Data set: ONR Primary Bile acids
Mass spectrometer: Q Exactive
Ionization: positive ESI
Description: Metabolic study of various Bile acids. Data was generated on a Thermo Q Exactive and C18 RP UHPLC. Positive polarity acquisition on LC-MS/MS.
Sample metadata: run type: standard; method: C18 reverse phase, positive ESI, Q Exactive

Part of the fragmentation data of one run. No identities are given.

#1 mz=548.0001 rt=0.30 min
(169.986, 224); (211.997, 1000); (358.992, 176); (401.004, 122)

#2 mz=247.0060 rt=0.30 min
(199.990, 104); (205.980, 60); (223.990, 984); (242.001, 1000)

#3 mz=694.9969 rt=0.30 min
(169.986, 390); (211.996, 1000); (316.982, 34); (358.994, 348); (401.005, 58); (505.992, 131)

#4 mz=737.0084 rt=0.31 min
(169.986, 189); (211.996, 1000); (358.992, 234); (401.005, 291); (485.206, 39); (540.409, 33); (698.589, 36)

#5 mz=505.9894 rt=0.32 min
(66.080, 53); (169.986, 785); (211.997, 1000); (212.763, 51); (212.997, 63); (215.137, 54); (316.981, 82); (358.994, 265); (449.060, 57)

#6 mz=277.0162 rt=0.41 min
(181.979, 117); (199.990, 122); (207.958, 36); (225.969, 391); (243.980, 109); (254.001, 640); (272.011, 1000)

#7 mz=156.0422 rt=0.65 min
(72.937, 550); (73.938, 25); (74.097, 188); (90.948, 301); (108.958, 116); (113.964, 812); (114.965, 84); (115.964, 80); (130.063, 110); (131.974, 518); (132.959, 29); (132.977, 33); (133.974, 73); (142.967, 32); (156.042, 1000)

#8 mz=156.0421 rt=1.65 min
(72.937, 565); (73.938, 23); (74.097, 181); (90.948, 232); (108.958, 46); (113.964, 754); (114.965, 90); (115.964, 91); (130.063, 109); (131.974, 457); (132.959, 40); (132.976, 31); (133.974, 23); (140.952, 26); (146.975, 25); (156.042, 1000)

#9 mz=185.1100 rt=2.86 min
(60.046, 31); (65.930, 37); (84.960, 1000); (100.965, 31); (102.970, 292); (110.855, 37); (111.123, 36); (120.981, 178); (134.012, 44); (143.997, 47); (162.007, 283)

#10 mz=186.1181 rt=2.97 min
(56.965, 86); (84.960, 508); (88.022, 311); (102.970, 100); (129.880, 91); (147.844, 94); (163.003, 96); (163.146, 111); (186.118, 1000)

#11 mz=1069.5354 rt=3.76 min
(78.098, 36); (87.909, 38); (91.871, 33); (106.900, 38); (139.893, 39); (211.214, 40); (500.214, 1000); (501.220, 74); (518.226, 920); (519.227, 46); (536.235, 495); (545.929, 46)

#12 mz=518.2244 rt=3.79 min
(277.930, 54); (384.388, 50); (398.951, 48); (500.211, 59); (518.226, 1000)

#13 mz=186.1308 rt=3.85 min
(79.021, 565); (84.960, 255); (88.022, 525); (93.036, 354); (95.016, 209); (163.034, 152); (163.115, 1000); (176.937, 157)

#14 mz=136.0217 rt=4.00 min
(76.928, 27); (91.054, 39); (94.910, 26); (95.085, 25); (107.049, 38); (107.086, 34); (136.022, 1000)

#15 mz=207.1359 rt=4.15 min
(84.960, 1000); (102.970, 263); (115.964, 58); (116.053, 38); (120.981, 160); (125.986, 77); (143.997, 476); (149.060, 57); (162.007, 67); (207.136, 178)

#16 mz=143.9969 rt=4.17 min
(56.965, 48); (70.013, 45); (79.018, 310); (84.960, 485); (88.023, 324); (97.008, 101); (102.970, 148); (120.024, 106); (120.981, 98); (121.966, 83); (122.019, 1000); (134.012, 31)

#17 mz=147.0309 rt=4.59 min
(97.008, 75); (122.019, 100); (123.964, 211); (124.015, 1000); (142.025, 172)

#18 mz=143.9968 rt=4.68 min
(56.965, 77); (70.013, 58); (79.018, 460); (84.960, 496); (88.023, 509); (97.008, 94); (97.028, 45); (102.970, 181); (120.024, 81); (120.981, 126); (121.966, 133); (122.019, 1000); (134.012, 46)

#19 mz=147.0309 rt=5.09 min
(64.928, 63); (97.008, 55); (122.019, 131); (123.964, 447); (124.015, 1000); (142.026, 196)

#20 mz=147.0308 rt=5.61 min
(64.928, 79); (105.954, 33); (122.019, 85); (123.964, 580); (124.015, 1000); (142.026, 188); (147.031, 49)

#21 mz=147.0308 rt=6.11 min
(64.928, 146); (91.054, 35); (97.008, 83); (119.086, 322); (122.019, 71); (123.964, 729); (124.015, 1000); (142.025, 139); (147.031, 42)

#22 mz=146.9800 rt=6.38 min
(64.928, 200); (97.008, 37); (105.954, 47); (122.019, 47); (123.964, 875); (124.015, 1000); (142.026, 196); (146.980, 34)

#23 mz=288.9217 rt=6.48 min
(61.007, 41); (74.902, 44); (84.960, 50); (90.977, 1000); (124.087, 67); (220.935, 254); (242.908, 211)

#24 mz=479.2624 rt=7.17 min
(63.005, 45); (64.978, 62); (80.948, 49); (156.055, 619); (157.062, 106); (183.081, 71); (184.088, 66); (188.044, 100); (189.052, 301); (213.748, 57); (295.881, 61); (350.153, 120); (367.138, 273); (385.924, 56); (385.972, 62); (479.261, 1000)

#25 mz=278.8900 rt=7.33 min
(64.978, 146); (80.948, 1000); (90.977, 118)

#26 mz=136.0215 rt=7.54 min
(70.942, 21); (91.054, 36); (93.069, 23); (94.900, 54); (96.068, 22); (107.086, 23); (109.076, 49); (129.979, 22); (136.021, 1000)

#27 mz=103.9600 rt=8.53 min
(58.066, 110); (62.929, 1000)

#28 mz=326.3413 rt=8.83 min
(67.049, 52); (99.967, 52); (133.127, 60); (233.900, 272); (256.263, 89); (261.895, 396); (262.898, 91); (326.341, 1000)

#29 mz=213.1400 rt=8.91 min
(88.076, 83); (90.903, 83); (97.101, 38); (129.048, 87); (131.930, 279); (145.043, 115); (148.944, 33); (149.940, 1000); (167.951, 98); (170.191, 32); (172.956, 41); (195.131, 37); (197.111, 39); (213.142, 430)

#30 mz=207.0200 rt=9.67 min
(115.964, 1000); (116.972, 47); (133.975, 497); (156.991, 44); (165.991, 80); (184.002, 135)

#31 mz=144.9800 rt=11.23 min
(62.929, 176); (103.956, 101); (121.966, 1000); (144.982, 43)

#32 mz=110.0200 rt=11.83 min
(69.045, 70); (72.937, 32); (77.999, 43); (86.006, 31); (87.004, 1000); (88.004, 233); (96.009, 154); (97.009, 215)

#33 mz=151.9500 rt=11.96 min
(70.942, 458); (71.930, 44); (78.999, 45); (87.004, 167); (88.004, 504); (88.952, 292); (88.968, 38); (89.002, 56); (96.009, 35); (97.010, 476); (98.007, 78); (100.014, 123); (100.024, 40); (105.003, 31); (106.015, 35); (106.963, 78); (107.960, 270); (109.019, 36); (111.020, 63); (111.968, 1000); (113.964, 63); (115.964, 127); (128.019, 86); (129.979, 581); (131.974, 39); (133.975, 77); (138.980, 57); (146.973, 78); (148.977, 42)
